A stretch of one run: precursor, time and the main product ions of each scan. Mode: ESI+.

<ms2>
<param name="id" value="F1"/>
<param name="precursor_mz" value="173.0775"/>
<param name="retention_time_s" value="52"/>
<productMz>83.0459 84.9594 101.0017 120.9793 125.9829 131.9296 138.9474 143.9987 147.9974 148.9636 149.0003 162.0087 167.0149 173.0779</productMz>
<I>6.63 23.97 7.91 5.61 19.64 13.53 5.36 21.18 5.87 6.38 7.91 20.92 11.48 100.00</I>
</ms2>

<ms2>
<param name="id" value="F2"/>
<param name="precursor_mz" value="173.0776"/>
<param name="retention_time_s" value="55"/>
<productMz>84.9589 111.9803 113.0947 120.9832 125.9848 128.0223 131.0018 143.9973 146.9952 148.9937 150.0094 150.9693 162.9914 173.0781</productMz>
<I>51.76 8.70 11.74 21.74 19.13 10.00 9.13 42.60 11.74 12.18 15.65 8.70 20.43 100.00</I>
</ms2>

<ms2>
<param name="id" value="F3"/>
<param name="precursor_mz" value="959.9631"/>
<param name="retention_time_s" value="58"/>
<productMz>247.9415 581.9508 631.6205 670.7593 719.0425 734.2533 789.9835 848.8837 887.5502 910.6553 921.9422 942.8692 957.9945 959.9655</productMz>
<I>3.95 3.73 3.95 5.48 3.29 3.51 4.39 4.82 4.82 2.41 3.51 5.48 8.11 100.00</I>
</ms2>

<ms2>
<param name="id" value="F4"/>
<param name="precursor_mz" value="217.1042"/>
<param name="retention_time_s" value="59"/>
<productMz>84.9618 128.0670 130.9988 131.9727 159.9476 174.9965 178.0068 184.9302 217.1049</productMz>
<I>6.31 4.61 8.01 4.37 5.58 11.65 6.79 9.47 100.00</I>
</ms2>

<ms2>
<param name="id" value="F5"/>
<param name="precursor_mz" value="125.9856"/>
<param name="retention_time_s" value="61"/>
<productMz>78.9823 84.9584 102.9685 120.9692 124.0376 125.9867</productMz>
<I>7.45 100.00 7.45 5.42 5.42 6.32</I>
</ms2>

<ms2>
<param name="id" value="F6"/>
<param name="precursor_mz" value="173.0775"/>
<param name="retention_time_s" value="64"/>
<productMz>84.9582 93.0224 125.9918 127.0685 131.9294 131.9921 132.9577 136.9354 138.9366 143.9973 158.0235 162.0056 167.9781 173.0779</productMz>
<I>36.40 8.20 10.82 6.88 10.49 6.88 10.49 7.87 8.53 35.40 6.88 12.46 9.18 100.00</I>
</ms2>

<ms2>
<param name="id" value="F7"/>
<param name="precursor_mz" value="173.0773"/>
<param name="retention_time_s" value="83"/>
<productMz>84.9580 102.9728 115.0348 118.9842 125.9861 131.9505 143.9960 148.9731 149.0012 150.0142 155.1028 166.9855 167.0146 173.0777</productMz>
<I>18.18 11.79 8.75 7.07 27.95 8.08 32.67 9.77 9.09 25.59 8.42 10.77 7.41 100.00</I>
</ms2>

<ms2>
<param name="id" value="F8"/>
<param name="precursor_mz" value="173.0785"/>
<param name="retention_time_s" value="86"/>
<productMz>84.9586 90.9060 102.9702 125.0131 125.9851 130.9969 131.9238 133.9820 137.8213 143.9938 149.9369 162.0063 166.9853 173.0767</productMz>
<I>40.72 12.14 34.64 11.79 41.06 12.14 10.36 11.79 10.71 11.79 17.50 15.36 18.93 100.00</I>
</ms2>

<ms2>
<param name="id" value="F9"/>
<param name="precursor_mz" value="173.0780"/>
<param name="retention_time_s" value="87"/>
<productMz>84.9591 110.9683 115.9700 116.0641 118.9033 119.9495 120.9410 125.9803 131.9510 143.9940 155.1026 159.0293 163.0171 173.0779</productMz>
<I>49.78 12.34 11.07 8.94 10.21 8.94 8.94 30.22 8.94 27.66 11.49 8.09 8.09 100.00</I>
</ms2>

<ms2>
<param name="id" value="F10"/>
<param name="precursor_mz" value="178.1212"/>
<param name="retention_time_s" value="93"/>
<productMz>90.9427 101.0043 116.0006 116.9725 120.9154 120.9617 120.9921 131.9694 148.9531 154.9413 167.0067 167.0318 169.0298 178.1237</productMz>
<I>10.04 8.88 9.27 10.42 5.79 5.40 6.95 9.65 6.56 8.88 11.20 12.74 10.81 100.00</I>
</ms2>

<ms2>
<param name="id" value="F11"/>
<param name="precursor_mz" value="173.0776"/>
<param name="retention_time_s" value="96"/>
<productMz>79.0219 84.9558 125.9871 131.0271 132.0051 139.0148 140.0374 146.9679 149.9173 149.9409 167.0030 168.0663 173.0770</productMz>
<I>11.47 16.13 15.77 11.47 16.85 10.75 9.32 4.30 8.25 5.02 8.60 9.32 100.00</I>
</ms2>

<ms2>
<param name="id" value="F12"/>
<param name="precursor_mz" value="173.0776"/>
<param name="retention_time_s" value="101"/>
<productMz>84.9579 113.9381 114.0890 121.0090 125.9840 132.0004 132.9833 139.0169 144.0039 146.0366 149.9606 149.9888 150.0116 173.0784</productMz>
<I>9.84 5.90 7.21 20.98 10.82 11.15 10.16 9.18 12.46 6.88 8.53 8.20 38.04 100.00</I>
</ms2>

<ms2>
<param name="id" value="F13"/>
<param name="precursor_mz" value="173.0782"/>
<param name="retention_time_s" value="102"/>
<productMz>131.1124 131.9258 133.0087 138.9784 140.0225 148.9807 148.9978 149.9353 150.0124 156.9621 162.0065 166.0305 167.0150 173.0760</productMz>
<I>16.96 15.20 8.83 8.48 12.37 9.89 7.78 8.83 15.20 9.19 6.01 11.31 8.48 100.00</I>
</ms2>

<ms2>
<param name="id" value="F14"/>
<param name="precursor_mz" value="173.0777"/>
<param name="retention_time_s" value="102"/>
<productMz>84.9587 103.0748 112.9744 122.0212 128.9875 131.9281 132.0045 143.9982 150.0117 152.0928 168.0270 173.0795</productMz>
<I>15.06 6.63 5.42 10.85 8.73 15.97 11.15 9.64 32.23 7.83 7.83 100.00</I>
</ms2>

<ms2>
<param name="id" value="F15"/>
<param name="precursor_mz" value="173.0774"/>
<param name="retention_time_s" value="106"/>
<productMz>84.9591 122.0161 130.9391 132.0050 132.9227 139.0138 140.0065 149.9643 151.0546 167.0147 167.9698 173.0790</productMz>
<I>14.67 7.72 10.81 8.50 6.56 9.27 11.97 5.40 15.06 7.72 8.50 100.00</I>
</ms2>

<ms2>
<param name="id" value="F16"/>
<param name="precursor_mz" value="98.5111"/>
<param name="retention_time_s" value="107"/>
<productMz>78.0036 86.0063 87.0038 95.0101</productMz>
<I>50.00 35.38 100.00 34.16</I>
</ms2>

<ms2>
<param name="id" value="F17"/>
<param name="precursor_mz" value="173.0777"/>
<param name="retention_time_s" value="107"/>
<productMz>85.0632 112.0829 122.0195 131.0494 150.0131 155.9721 156.0713 162.0054 167.0238 169.9478 173.0776</productMz>
<I>12.93 5.85 6.46 8.62 16.92 8.62 8.62 4.92 13.54 6.46 100.00</I>
</ms2>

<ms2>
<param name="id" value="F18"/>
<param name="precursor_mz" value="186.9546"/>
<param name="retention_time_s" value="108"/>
<productMz>97.9693 98.9768 115.0573 118.0633 142.0584 144.0788 144.9707 145.1270 146.0580 152.0784 163.0088 176.0271 181.9477 182.9472</productMz>
<I>15.97 17.36 20.14 43.75 15.97 18.75 20.84 19.45 100.00 27.08 30.57 15.97 46.53 18.05</I>
</ms2>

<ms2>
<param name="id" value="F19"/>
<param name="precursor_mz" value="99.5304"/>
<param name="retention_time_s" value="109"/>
<productMz>87.0026 88.0080 88.0216 96.0069</productMz>
<I>100.00 43.99 30.66 43.99</I>
</ms2>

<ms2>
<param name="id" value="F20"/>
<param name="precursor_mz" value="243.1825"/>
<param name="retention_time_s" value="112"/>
<productMz>84.0830 102.0914 109.0264 123.1166 131.0009 136.9569 177.0155 183.0459 198.8974 200.9695 203.1131 212.0077 228.1378 243.1812</productMz>
<I>11.66 19.87 4.10 13.39 4.97 9.72 5.83 7.34 7.13 6.91 5.40 6.91 5.18 100.00</I>
</ms2>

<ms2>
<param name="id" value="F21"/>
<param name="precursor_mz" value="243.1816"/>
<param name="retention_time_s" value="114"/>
<productMz>84.0816 102.0891 123.1197 125.0282 128.0902 145.0506 177.9784 182.9722 193.1394 198.1369 210.0139 238.0362 239.0485 243.1835</productMz>
<I>25.56 23.30 7.89 9.02 7.89 7.14 9.40 9.02 10.53 14.66 8.27 9.77 10.15 100.00</I>
</ms2>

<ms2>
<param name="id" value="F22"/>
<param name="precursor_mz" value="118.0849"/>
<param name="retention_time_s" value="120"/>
<productMz>96.5358 114.5258 118.0860</productMz>
<I>11.32 4.40 100.00</I>
</ms2>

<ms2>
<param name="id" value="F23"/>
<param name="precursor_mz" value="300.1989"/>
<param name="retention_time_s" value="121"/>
<productMz>85.0634 102.0914 115.0371 123.0788 123.1181 143.0934 144.0652 145.8117 165.1065 193.1393 202.1060 216.1181 250.1508 300.1998</productMz>
<I>5.91 4.46 3.20 5.04 7.95 5.52 3.30 3.39 6.30 30.03 8.92 8.04 7.46 100.00</I>
</ms2>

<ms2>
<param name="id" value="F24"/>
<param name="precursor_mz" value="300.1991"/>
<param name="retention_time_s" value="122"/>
<productMz>85.0670 102.0884 123.1154 133.0520 159.0703 167.0200 193.1407 194.1402 202.1075 216.1212 250.1548 287.0212 292.9088 300.1997</productMz>
<I>2.68 7.87 8.44 3.81 5.11 2.84 36.50 6.32 10.46 22.79 3.24 2.84 3.08 100.00</I>
</ms2>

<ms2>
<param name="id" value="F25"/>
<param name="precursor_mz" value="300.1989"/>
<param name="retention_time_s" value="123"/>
<productMz>84.0801 102.0897 123.1177 125.0396 145.0451 159.0643 173.1233 193.1388 202.1041 216.1258 245.1447 258.0161 263.1465 300.1981</productMz>
<I>11.82 11.44 6.41 5.03 4.15 8.30 4.65 55.62 13.33 10.06 4.78 4.53 4.15 100.00</I>
</ms2>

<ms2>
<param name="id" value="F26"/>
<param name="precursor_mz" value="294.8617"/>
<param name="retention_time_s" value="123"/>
<productMz>123.1143 145.0495 157.0121 159.0666 162.0861 176.9859 193.1365 202.1006 223.8201 224.1524 232.1726 262.1856 273.9259 294.8618</productMz>
<I>14.69 11.11 15.08 18.65 11.90 14.69 26.98 14.28 23.41 11.51 15.08 13.89 11.90 100.00</I>
</ms2>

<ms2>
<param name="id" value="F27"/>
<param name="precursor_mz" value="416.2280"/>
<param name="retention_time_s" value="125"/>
<productMz>84.0797 159.0611 170.9621 202.1083 213.0155 216.1194 230.9940 247.1354 300.0906 304.1084 320.8532 337.9634 382.9383 416.2290</productMz>
<I>8.97 17.31 8.33 20.51 9.94 19.87 12.18 8.65 7.69 10.58 7.37 7.37 9.94 100.00</I>
</ms2>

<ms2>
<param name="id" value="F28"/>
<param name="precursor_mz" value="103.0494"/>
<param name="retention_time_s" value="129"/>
<productMz>79.0159 82.8974 84.9612 88.0220 91.0275 97.0282 100.1252 101.0290 103.0457</productMz>
<I>20.08 6.62 6.41 100.00 5.77 66.89 4.91 5.34 11.96</I>
</ms2>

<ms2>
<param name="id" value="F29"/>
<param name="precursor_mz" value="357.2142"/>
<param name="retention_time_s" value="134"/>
<productMz>81.0673 123.1178 124.1259 143.0911 145.0491 167.0925 202.1063 216.1014 216.1270 228.1246 250.1550 291.1951 355.2415 357.2147</productMz>
<I>8.70 10.62 6.79 7.67 14.16 7.37 17.11 5.46 20.95 5.46 51.61 8.11 14.31 100.00</I>
</ms2>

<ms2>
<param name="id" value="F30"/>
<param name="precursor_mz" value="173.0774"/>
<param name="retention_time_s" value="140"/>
<productMz>84.9574 122.0210 131.9294 132.0051 139.8732 140.1686 140.9473 146.9989 149.9400 150.0146 150.9841 167.9676 170.0555 173.0782</productMz>
<I>6.10 9.49 28.12 6.10 6.78 6.78 7.12 6.10 13.22 52.88 7.79 8.47 9.83 100.00</I>
</ms2>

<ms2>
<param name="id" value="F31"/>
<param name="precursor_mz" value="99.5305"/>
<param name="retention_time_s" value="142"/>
<productMz>79.0165 87.0029 87.0940 89.0002 96.0085 98.0193</productMz>
<I>18.40 91.21 33.59 26.39 100.00 31.20</I>
</ms2>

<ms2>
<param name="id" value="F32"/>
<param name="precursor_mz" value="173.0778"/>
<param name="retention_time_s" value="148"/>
<productMz>84.0807 84.9591 94.0754 130.0617 130.0858 131.0816 132.0067 149.9391 150.0107 151.0058 155.9746 161.1135 173.0778</productMz>
<I>15.72 8.13 14.37 7.86 6.77 7.59 12.46 27.37 8.40 4.88 7.32 2.98 100.00</I>
</ms2>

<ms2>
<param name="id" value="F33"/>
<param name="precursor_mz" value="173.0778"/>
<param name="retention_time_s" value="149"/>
<productMz>84.9614 88.9529 125.9539 126.0384 126.9919 131.0249 131.9284 132.0056 143.9934 149.0034 150.0199 154.9452 173.0767</productMz>
<I>5.69 7.86 5.42 9.48 6.77 5.96 5.69 6.77 7.86 7.32 13.55 4.88 100.00</I>
</ms2>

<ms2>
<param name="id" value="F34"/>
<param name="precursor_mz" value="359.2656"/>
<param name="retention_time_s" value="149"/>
<productMz>114.1035 128.1237 130.0956 188.0927 230.1170 235.0382 261.0354 271.0093 286.9169 300.2212 303.0151 308.3004 315.1052 359.2659</productMz>
<I>13.87 10.93 12.18 25.22 23.54 10.93 12.61 12.18 15.12 12.18 16.38 13.02 15.97 100.00</I>
</ms2>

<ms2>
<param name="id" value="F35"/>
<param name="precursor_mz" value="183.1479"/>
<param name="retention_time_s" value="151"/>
<productMz>119.0288 119.9627 131.9734 140.0335 141.9600 156.1380 157.1398 159.9683 160.0706 161.1021 161.9633 174.9738 179.9678 183.1502</productMz>
<I>7.33 7.86 13.61 8.64 15.97 100.00 15.44 55.22 7.33 25.66 6.81 7.59 7.59 94.78</I>
</ms2>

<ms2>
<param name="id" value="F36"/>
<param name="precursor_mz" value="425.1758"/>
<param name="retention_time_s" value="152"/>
<productMz>132.0131 146.0270 146.0486 151.9819 192.0354 193.0324 269.9718 294.1313 304.1578 305.1656 306.1811 313.0487 329.9301 425.1779</productMz>
<I>76.07 32.40 23.60 28.52 36.28 11.97 12.32 14.78 13.38 13.38 12.32 22.53 12.32 100.00</I>
</ms2>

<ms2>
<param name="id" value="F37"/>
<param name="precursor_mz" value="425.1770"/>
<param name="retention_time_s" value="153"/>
<productMz>151.9824 154.0003 163.0006 192.0128 192.0369 263.8997 267.0009 290.9423 292.8795 304.1533 338.9494 355.9427 381.8650 425.1780</productMz>
<I>11.27 9.50 8.61 12.76 31.15 9.79 11.27 9.50 8.91 12.16 8.61 16.61 9.20 100.00</I>
</ms2>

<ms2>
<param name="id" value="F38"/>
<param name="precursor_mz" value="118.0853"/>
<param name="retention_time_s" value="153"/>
<productMz>117.0275 117.9593 117.9893 118.0862 118.1386</productMz>
<I>11.74 10.40 6.38 100.00 5.03</I>
</ms2>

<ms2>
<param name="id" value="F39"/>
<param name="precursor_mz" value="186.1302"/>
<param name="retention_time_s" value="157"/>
<productMz>75.0257 98.9756 109.0643 121.0627 140.9974 145.0993 163.1142 164.1179 164.9867 167.0200 175.0689 179.9261 181.1164 186.1330</productMz>
<I>18.47 11.85 9.75 10.80 9.41 16.38 100.00 10.11 8.36 10.46 10.46 10.11 11.50 61.67</I>
</ms2>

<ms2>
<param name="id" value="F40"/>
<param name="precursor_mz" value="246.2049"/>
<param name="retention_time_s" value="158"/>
<productMz>89.0583 118.0728 134.0818 135.8948 136.0550 160.0054 165.0093 166.9774 177.0110 186.8228 198.0016 208.0076 228.0708 246.2078</productMz>
<I>6.92 4.69 35.30 3.95 5.43 5.43 6.92 5.18 6.42 7.16 8.64 6.92 7.16 100.00</I>
</ms2>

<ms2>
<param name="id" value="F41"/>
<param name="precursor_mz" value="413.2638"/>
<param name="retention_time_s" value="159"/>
<productMz>140.0721 142.0850 144.0588 176.0975 241.1197 243.0959 254.2119 255.2127 275.9599 301.1418 333.7480 374.1728 411.2395 413.2613</productMz>
<I>3.05 30.57 3.41 3.41 4.75 3.31 100.00 18.82 2.96 4.39 3.14 3.41 2.96 90.23</I>
</ms2>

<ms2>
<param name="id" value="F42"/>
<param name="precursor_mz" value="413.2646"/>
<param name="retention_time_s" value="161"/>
<productMz>133.9916 142.0878 144.0623 241.1218 254.1396 254.2094 255.2192 272.0495 293.9004 331.2162 339.1257 370.8843 383.0951 413.2708</productMz>
<I>5.92 9.75 6.27 15.86 5.05 92.87 16.03 8.54 6.79 8.36 6.10 6.27 5.75 100.00</I>
</ms2>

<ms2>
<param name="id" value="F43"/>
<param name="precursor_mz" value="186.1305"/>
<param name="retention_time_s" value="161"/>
<productMz>79.0213 117.0730 126.0637 127.0938 128.0917 143.9930 145.0983 163.1119 164.0613 164.1170 180.0154 181.0081 181.1278 186.1297</productMz>
<I>12.76 11.93 16.46 38.67 13.17 14.82 31.27 75.29 14.40 22.22 11.93 17.29 34.16 100.00</I>
</ms2>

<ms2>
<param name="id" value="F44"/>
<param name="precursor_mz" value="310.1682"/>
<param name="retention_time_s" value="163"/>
<productMz>115.0357 120.0111 138.0221 198.0408 199.0421 265.0830 272.1770 274.1026 286.0775 290.9464 291.0765 307.0369 308.2123 310.1674</productMz>
<I>6.25 7.50 93.95 82.71 6.87 6.67 6.04 8.96 10.42 7.09 7.09 6.46 7.71 100.00</I>
</ms2>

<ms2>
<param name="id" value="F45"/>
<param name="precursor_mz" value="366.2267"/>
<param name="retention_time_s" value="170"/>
<productMz>95.0879 119.0472 123.0407 148.0750 165.0516 177.0196 190.0866 194.0527 194.0821 194.9656 208.0957 254.1019 320.2238 366.2298</productMz>
<I>5.85 4.92 10.31 64.16 26.00 4.31 6.77 4.77 33.23 4.77 94.63 28.76 6.30 100.00</I>
</ms2>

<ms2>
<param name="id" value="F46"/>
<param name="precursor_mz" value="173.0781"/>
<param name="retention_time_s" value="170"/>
<productMz>117.0665 130.0604 131.9334 131.9997 143.0134 145.0489 148.9737 149.9403 149.9632 150.0143 152.0512 161.0434 167.9511 173.0784</productMz>
<I>5.82 6.09 16.93 11.64 5.55 8.73 7.67 9.00 7.14 19.04 4.76 9.26 6.62 100.00</I>
</ms2>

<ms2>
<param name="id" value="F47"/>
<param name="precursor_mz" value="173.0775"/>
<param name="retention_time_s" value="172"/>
<productMz>103.9937 130.0609 132.0100 149.9477 150.0131 167.9468 168.0282 173.0775</productMz>
<I>8.92 10.77 7.07 6.15 16.31 13.23 4.92 100.00</I>
</ms2>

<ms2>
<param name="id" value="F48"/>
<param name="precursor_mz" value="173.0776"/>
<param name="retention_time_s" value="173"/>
<productMz>131.9247 132.0004 139.0698 140.0335 149.9359 150.0142 150.9442 155.0734 168.0228 173.0789</productMz>
<I>10.02 4.71 4.71 12.57 8.25 21.02 4.91 6.68 3.54 100.00</I>
</ms2>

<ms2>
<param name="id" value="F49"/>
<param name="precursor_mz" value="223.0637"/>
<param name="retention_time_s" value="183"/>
<productMz>113.9631 132.9286 135.0454 138.1029 175.9595 179.1320 180.9825 190.9999 200.0506 200.9885 207.0361 209.0120 210.0142 223.0626</productMz>
<I>21.30 13.43 19.45 16.20 12.96 12.50 13.89 19.45 13.43 12.50 12.96 31.93 18.98 100.00</I>
</ms2>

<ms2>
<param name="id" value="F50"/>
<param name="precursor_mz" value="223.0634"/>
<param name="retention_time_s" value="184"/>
<productMz>102.9648 119.0518 131.0307 141.9712 167.0000 171.0339 177.9638 181.0863 187.0197 207.0273 209.0105 209.0501 210.9493 223.0627</productMz>
<I>18.98 36.50 17.52 26.27 18.98 16.78 16.78 23.35 18.98 23.35 22.63 29.20 16.78 100.00</I>
</ms2>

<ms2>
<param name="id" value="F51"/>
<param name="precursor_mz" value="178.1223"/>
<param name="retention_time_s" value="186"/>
<productMz>91.0512 130.9956 135.1621 140.9995 142.9772 149.0038 153.9372 167.0192 172.2084 178.1195</productMz>
<I>23.32 5.38 14.36 30.93 13.45 14.36 10.31 12.11 7.18 100.00</I>
</ms2>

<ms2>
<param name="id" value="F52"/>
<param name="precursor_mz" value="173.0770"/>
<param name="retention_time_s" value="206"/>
<productMz>102.9716 104.0082 130.0602 131.9279 132.0018 133.9298 139.0684 144.0359 144.1044 149.9413 150.0118 151.0138 154.0414 173.0766</productMz>
<I>4.42 8.13 4.77 11.31 4.95 7.42 5.65 5.65 4.24 10.07 23.85 6.18 4.06 100.00</I>
</ms2>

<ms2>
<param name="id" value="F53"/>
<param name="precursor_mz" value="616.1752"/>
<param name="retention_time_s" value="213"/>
<productMz>79.0202 86.0984 108.8659 128.9169 370.6852 388.9286 435.2198 498.1470 541.1305 555.1295 557.1671 558.1920 614.1854 616.1768</productMz>
<I>5.30 5.72 9.95 6.78 10.17 5.51 5.51 17.16 5.72 6.14 36.01 9.53 6.57 100.00</I>
</ms2>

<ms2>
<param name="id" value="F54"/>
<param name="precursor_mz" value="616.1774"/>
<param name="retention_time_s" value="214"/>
<productMz>104.1126 159.0032 230.9497 406.9424 444.9169 497.2430 498.1534 499.1475 505.4850 557.1607 558.1680 597.2394 614.4669 616.1773</productMz>
<I>6.22 4.89 4.74 4.74 4.89 4.74 26.07 5.63 4.89 26.22 9.63 7.85 5.78 100.00</I>
</ms2>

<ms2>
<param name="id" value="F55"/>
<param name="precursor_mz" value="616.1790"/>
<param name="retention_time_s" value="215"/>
<productMz>190.2329 479.4871 498.1507 499.1543 501.1260 504.7881 508.8460 549.7914 556.5681 557.1690 558.1405 582.9661 614.1729 616.1750</productMz>
<I>5.57 6.36 6.16 13.72 6.56 5.57 7.16 5.57 7.56 41.16 6.36 6.16 10.34 100.00</I>
</ms2>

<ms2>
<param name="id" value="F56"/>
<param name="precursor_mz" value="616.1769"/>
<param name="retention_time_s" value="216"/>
<productMz>136.0713 370.9783 437.1936 454.8397 468.1292 498.1477 499.1499 540.5292 557.1235 557.1646 573.0911 583.5270 614.1754 616.1790</productMz>
<I>19.54 12.65 36.40 13.42 12.26 24.90 11.88 12.65 33.33 49.80 13.02 14.17 37.94 100.00</I>
</ms2>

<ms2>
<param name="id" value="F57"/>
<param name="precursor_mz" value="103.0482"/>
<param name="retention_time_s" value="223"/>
<productMz>79.0182 82.0179 87.9071 88.0230 96.9325 97.0264 100.0293</productMz>
<I>25.56 4.31 3.67 100.00 3.03 41.53 8.31</I>
</ms2>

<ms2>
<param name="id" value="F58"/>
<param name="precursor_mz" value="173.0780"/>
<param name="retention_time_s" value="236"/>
<productMz>97.9803 131.0307 131.9981 132.1031 133.0025 149.9420 150.0145 151.9259 159.9881 167.9370 173.0780</productMz>
<I>4.46 8.28 3.34 3.50 3.03 6.85 27.54 3.19 3.66 4.14 100.00</I>
</ms2>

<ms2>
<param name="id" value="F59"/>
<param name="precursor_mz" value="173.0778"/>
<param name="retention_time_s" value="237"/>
<productMz>126.9656 132.0042 143.9899 149.9406 150.0132 150.9793 151.0158 151.9350 167.9554 173.0782</productMz>
<I>2.05 4.95 5.46 7.51 23.38 4.44 5.80 8.19 6.31 100.00</I>
</ms2>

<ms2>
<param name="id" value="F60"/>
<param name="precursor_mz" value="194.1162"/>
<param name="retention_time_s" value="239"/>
<productMz>89.0557 135.0413 136.0511 136.9321 151.0926 157.0059 165.0095 170.9707 194.1151</productMz>
<I>8.44 8.84 12.45 8.84 7.63 12.45 14.05 7.23 100.00</I>
</ms2>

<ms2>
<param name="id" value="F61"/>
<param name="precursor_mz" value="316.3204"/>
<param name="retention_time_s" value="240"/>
<productMz>149.0581 169.1949 216.0037 220.0358 225.0434 227.0139 246.9860 259.9863 269.0625 272.3041 296.3038 297.2893 299.3170 314.3065</productMz>
<I>52.24 47.76 38.82 44.78 100.00 37.33 32.85 50.78 40.30 68.66 67.20 47.76 37.33 50.78</I>
</ms2>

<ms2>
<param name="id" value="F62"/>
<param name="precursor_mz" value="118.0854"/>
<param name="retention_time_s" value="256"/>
<productMz>107.0113 108.5056 114.5141 115.5025 115.5279 118.0843</productMz>
<I>14.94 15.77 12.04 4.57 9.13 100.00</I>
</ms2>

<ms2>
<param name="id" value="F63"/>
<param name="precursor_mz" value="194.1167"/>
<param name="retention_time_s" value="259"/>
<productMz>97.9964 134.9235 135.0441 139.1119 143.0104 151.9494 160.8724 171.9458 172.0118 174.1058 180.0896 194.1186</productMz>
<I>5.75 6.57 5.48 4.38 6.30 6.57 3.84 7.67 7.67 4.38 9.86 100.00</I>
</ms2>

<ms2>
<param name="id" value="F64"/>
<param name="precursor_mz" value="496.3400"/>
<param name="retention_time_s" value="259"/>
<productMz>82.9472 184.0729 258.1184 282.9580 285.8491 316.0653 352.8224 399.0378 414.9059 417.1494 425.8861 454.8275 468.4483 496.3429</productMz>
<I>5.32 100.00 6.81 5.74 6.17 7.45 6.60 8.30 7.66 5.53 6.81 6.60 8.09 70.65</I>
</ms2>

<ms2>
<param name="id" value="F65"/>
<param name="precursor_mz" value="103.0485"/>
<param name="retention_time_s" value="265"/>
<productMz>79.0024 79.0174 84.9611 87.9959 88.0223 89.0214 97.0270 100.0331 103.0507</productMz>
<I>2.71 20.57 7.17 3.92 100.00 5.14 62.26 7.04 3.52</I>
</ms2>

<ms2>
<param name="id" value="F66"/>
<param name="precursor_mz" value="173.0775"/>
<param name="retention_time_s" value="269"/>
<productMz>131.9276 139.0436 148.9423 150.0129 150.8977 150.9315 150.9451 156.1088 167.9508 169.9511 173.0771</productMz>
<I>9.09 8.08 3.70 22.90 4.04 6.06 6.40 12.46 9.77 4.71 100.00</I>
</ms2>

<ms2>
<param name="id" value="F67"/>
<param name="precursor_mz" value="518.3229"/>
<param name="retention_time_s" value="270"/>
<productMz>104.0797 104.1062 162.9727 196.8662 276.8753 315.2770 385.8559 430.4977 455.3005 459.0214 459.2521 498.9944 515.8153 518.3251</productMz>
<I>11.77 45.68 9.69 10.38 10.72 10.72 13.15 11.07 10.72 10.72 25.95 12.11 14.18 100.00</I>
</ms2>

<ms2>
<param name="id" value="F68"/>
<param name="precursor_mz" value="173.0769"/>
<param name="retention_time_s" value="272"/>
<productMz>131.9295 134.0125 149.9433 150.0149 150.8986 156.9640 162.0482 167.9492 173.0774</productMz>
<I>10.37 3.92 12.45 30.18 5.53 4.61 8.29 6.45 100.00</I>
</ms2>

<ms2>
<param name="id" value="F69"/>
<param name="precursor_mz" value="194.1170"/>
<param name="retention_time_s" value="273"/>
<productMz>90.9750 107.0690 133.9339 135.0385 140.0260 148.9883 167.9575 177.0184 188.9596 194.1192</productMz>
<I>6.15 3.33 6.67 10.77 5.64 6.15 7.18 18.71 4.36 100.00</I>
</ms2>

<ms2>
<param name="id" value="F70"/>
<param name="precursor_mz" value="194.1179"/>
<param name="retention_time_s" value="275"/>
<productMz>135.0448 136.0456 150.9606 176.9973 177.0213 194.1186</productMz>
<I>9.51 6.34 10.38 7.20 5.47 100.00</I>
</ms2>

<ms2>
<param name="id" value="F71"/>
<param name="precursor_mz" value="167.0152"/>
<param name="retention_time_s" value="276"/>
<productMz>84.9594 86.0589 102.9673 113.9620 115.9810 116.9626 124.0881 125.0843 125.9853 126.0807 143.0548 149.0890 162.0031 164.0071</productMz>
<I>100.00 14.65 15.15 10.10 6.06 9.59 8.59 11.11 59.62 11.11 15.66 12.12 60.11 14.65</I>
</ms2>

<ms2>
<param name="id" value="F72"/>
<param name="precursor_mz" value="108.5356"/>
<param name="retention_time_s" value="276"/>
<productMz>86.0041 87.0023 95.0071 96.0100 99.9448 104.0215 107.0179</productMz>
<I>45.70 50.00 100.00 50.00 20.00 37.13 92.87</I>
</ms2>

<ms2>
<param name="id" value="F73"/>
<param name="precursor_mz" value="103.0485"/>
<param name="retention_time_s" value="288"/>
<productMz>79.0166 88.0228 91.0705 97.0273</productMz>
<I>27.22 100.00 6.22 43.36</I>
</ms2>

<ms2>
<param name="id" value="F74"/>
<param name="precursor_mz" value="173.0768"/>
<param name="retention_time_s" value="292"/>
<productMz>130.0583 131.9216 132.0016 149.9380 150.0120 167.9422 173.0776</productMz>
<I>5.99 3.74 5.24 15.73 18.91 3.56 100.00</I>
</ms2>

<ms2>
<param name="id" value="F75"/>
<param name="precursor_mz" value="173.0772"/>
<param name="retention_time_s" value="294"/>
<productMz>130.0573 131.9257 132.0005 132.8896 133.9268 137.0546 150.0100 159.8661 167.0222 167.9406 167.9654 171.0689 173.0775</productMz>
<I>6.53 14.07 10.80 4.77 4.77 8.29 12.31 5.78 7.29 6.53 8.04 6.53 100.00</I>
</ms2>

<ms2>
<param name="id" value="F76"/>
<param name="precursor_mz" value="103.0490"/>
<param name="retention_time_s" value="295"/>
<productMz>79.0191 87.9672 88.0228 90.0220 96.8908 97.0266 100.0278 103.0470</productMz>
<I>5.76 7.57 100.00 4.86 2.88 26.32 5.04 6.12</I>
</ms2>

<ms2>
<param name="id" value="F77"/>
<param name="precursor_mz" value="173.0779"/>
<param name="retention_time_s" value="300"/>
<productMz>131.9293 149.9398 150.0124 150.8951 167.0203 167.8870 167.9548 168.9079 173.0777</productMz>
<I>9.17 24.56 15.53 3.40 3.70 3.25 5.47 3.85 100.00</I>
</ms2>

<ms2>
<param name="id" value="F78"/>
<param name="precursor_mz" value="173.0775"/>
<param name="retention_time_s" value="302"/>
<productMz>90.9082 131.9290 131.9985 149.0098 149.9394 150.0139 150.9783 151.0166 155.9787 160.9892 166.0088 167.9500 168.0211 173.0768</productMz>
<I>7.53 16.30 8.47 10.03 12.85 30.71 8.15 9.41 11.29 6.59 7.84 5.64 5.64 100.00</I>
</ms2>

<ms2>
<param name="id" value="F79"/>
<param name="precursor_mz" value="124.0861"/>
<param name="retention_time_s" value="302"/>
<productMz>100.0330 124.0876</productMz>
<I>28.52 100.00</I>
</ms2>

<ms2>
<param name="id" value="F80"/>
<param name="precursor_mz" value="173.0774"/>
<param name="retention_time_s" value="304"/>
<productMz>84.9588 102.0364 105.0183 131.0262 131.9971 140.0275 149.0202 149.9425 150.0135 151.0147 154.9667 160.9997 167.9462 173.0788</productMz>
<I>9.14 6.79 6.01 8.36 7.31 6.52 5.74 6.52 8.36 5.22 14.62 10.97 6.79 100.00</I>
</ms2>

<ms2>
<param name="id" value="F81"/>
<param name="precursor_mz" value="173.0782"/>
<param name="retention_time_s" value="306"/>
<productMz>130.0605 131.9278 132.0002 133.9244 149.9422 150.0150 155.9777 157.0171 171.0687 173.0774</productMz>
<I>4.45 7.63 4.24 5.51 17.16 17.80 4.87 8.26 8.26 100.00</I>
</ms2>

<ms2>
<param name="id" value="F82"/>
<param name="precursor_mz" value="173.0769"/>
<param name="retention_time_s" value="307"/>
<productMz>82.0284 84.9572 119.0029 131.9433 149.9382 150.9725 167.9479 173.0799</productMz>
<I>5.55 10.24 5.85 11.40 18.13 8.18 5.55 100.00</I>
</ms2>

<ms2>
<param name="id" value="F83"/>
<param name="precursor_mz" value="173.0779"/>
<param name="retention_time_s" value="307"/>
<productMz>84.9571 90.9016 130.0607 131.9288 132.0008 150.0125 150.9413 154.9672 167.9473 173.0776</productMz>
<I>6.07 6.93 10.98 5.49 6.93 11.56 6.65 5.20 7.81 100.00</I>
</ms2>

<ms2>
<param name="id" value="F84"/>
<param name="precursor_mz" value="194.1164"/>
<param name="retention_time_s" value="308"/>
<productMz>86.9750 101.0002 135.0477 149.0119 152.9577 168.9068 168.9729 170.9612 174.9801 194.1144</productMz>
<I>8.33 8.04 9.82 5.36 7.14 8.04 6.25 8.63 6.55 100.00</I>
</ms2>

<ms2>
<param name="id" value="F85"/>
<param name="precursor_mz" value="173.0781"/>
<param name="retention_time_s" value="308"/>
<productMz>130.0608 133.0080 140.1533 142.9623 149.9374 150.0090 171.0724 173.0776</productMz>
<I>7.25 7.64 15.65 7.25 20.61 9.54 10.69 100.00</I>
</ms2>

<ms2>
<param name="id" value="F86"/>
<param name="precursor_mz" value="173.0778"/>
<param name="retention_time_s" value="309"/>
<productMz>115.9555 122.0164 130.0593 131.9313 132.0046 132.8851 133.9271 161.0632 167.9524 170.9744 173.0798</productMz>
<I>5.28 9.16 16.55 19.36 17.60 6.69 6.69 13.38 13.38 10.57 100.00</I>
</ms2>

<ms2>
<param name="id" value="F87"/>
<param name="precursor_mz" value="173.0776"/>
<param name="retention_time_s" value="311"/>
<productMz>97.0604 119.0299 130.0615 131.9284 148.9785 149.9374 150.0125 156.0780 162.0042 162.9956 167.9512 173.0784</productMz>
<I>5.42 8.73 7.53 21.39 15.06 11.44 36.74 6.32 7.83 13.55 12.65 100.00</I>
</ms2>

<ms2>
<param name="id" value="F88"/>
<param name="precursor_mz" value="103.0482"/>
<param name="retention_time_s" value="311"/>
<productMz>79.0181 88.0227 97.0280 100.0323</productMz>
<I>29.13 100.00 39.43 5.24</I>
</ms2>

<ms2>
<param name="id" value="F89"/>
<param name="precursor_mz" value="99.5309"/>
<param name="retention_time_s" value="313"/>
<productMz>90.9473 96.0065</productMz>
<I>100.00 56.88</I>
</ms2>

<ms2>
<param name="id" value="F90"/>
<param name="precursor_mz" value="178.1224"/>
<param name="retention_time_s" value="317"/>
<productMz>101.0009 119.0289 119.0499 120.0537 131.0104 149.0116 155.9348 159.0047 178.1237</productMz>
<I>28.81 7.98 15.28 10.77 9.38 11.11 5.90 8.33 100.00</I>
</ms2>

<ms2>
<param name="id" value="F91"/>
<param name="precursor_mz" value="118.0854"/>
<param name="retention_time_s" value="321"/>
<productMz>116.9668 117.0720 117.8811 118.0874</productMz>
<I>6.51 13.42 5.29 100.00</I>
</ms2>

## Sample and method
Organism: Mus musculus
MS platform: maXis
Health: autism spectrum disorder model
Title: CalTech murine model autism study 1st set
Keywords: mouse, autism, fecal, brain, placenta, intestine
